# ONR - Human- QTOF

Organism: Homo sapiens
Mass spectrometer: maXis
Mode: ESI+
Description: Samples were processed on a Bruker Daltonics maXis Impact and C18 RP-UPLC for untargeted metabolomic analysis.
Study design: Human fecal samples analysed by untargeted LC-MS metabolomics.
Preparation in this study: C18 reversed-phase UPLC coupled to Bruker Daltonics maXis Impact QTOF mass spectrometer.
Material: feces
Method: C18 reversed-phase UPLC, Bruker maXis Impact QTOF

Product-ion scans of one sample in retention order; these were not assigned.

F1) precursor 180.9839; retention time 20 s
+++ (20-100%): 101.004, 136.076
++ (5-20%): 91.053, 98.976, 122.058, 152.986, 97.970, 87.045, 110.975, 103.004, 137.056, 84.959, 118.943, 100.931, 79.021, 123.045, 145.984, 134.975

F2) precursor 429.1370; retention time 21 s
+++ (20-100%): 429.136, 267.083, 205.049
++ (5-20%): 231.081, 266.074, 223.053, 268.091, 201.009, 265.061
+ (0-5%): 219.051, 247.050, 136.063, 307.068, 219.020, 152.990, 170.032, 232.055, 185.038

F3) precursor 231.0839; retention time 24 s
+++ (20-100%): 142.086, 229.154
++ (5-20%): 96.080, 70.067, 143.089, 231.085, 124.076
+ (0-5%): 161.012, 157.017, 153.062

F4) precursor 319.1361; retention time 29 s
+++ (20-100%): 319.134, 125.023, 157.049
++ (5-20%): 201.072, 173.010, 160.076, 301.121, 155.000, 97.029, 153.054, 170.995, 260.051, 191.023, 140.069
+ (0-5%): 128.986, 162.971, 188.058

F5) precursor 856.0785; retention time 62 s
+++ (20-100%): 235.057, 644.011
++ (5-20%): 236.060, 237.065
+ (0-5%): 645.021, 239.091

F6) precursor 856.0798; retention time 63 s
+++ (20-100%): 235.058, 644.011
++ (5-20%): 236.062, 645.015
+ (0-5%): 239.090, 237.071, 241.109, 501.171

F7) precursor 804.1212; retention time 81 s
+++ (20-100%): 183.099, 181.083
++ (5-20%): 184.104, 644.009, 182.087
+ (0-5%): 353.115, 165.086, 405.076, 645.023

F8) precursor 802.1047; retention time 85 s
+++ (20-100%): 181.083, 183.099
++ (5-20%): 182.085, 644.011
+ (0-5%): 184.106

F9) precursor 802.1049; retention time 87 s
+++ (20-100%): 181.083, 183.098
++ (5-20%): 182.087, 644.008
+ (0-5%): 645.006, 184.105

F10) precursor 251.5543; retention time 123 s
+++ (20-100%): 139.038, 110.976, 123.045
++ (5-20%): 227.023, 209.010, 191.002, 98.975, 151.039, 222.991, 160.991, 147.982, 116.987, 245.033, 169.015, 128.986, 215.023, 161.060, 189.054

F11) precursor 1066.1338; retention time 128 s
+++ (20-100%): 445.111, 644.009, 446.111
++ (5-20%): 223.093, 645.015, 447.112, 622.038
+ (0-5%): 291.086, 139.039

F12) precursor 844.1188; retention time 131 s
+++ (20-100%): 223.094, 291.087
++ (5-20%): 139.039, 292.088, 225.107, 224.095, 123.044, 644.007
+ (0-5%): 165.053, 293.092, 205.082, 423.127, 221.075, 273.076, 226.107
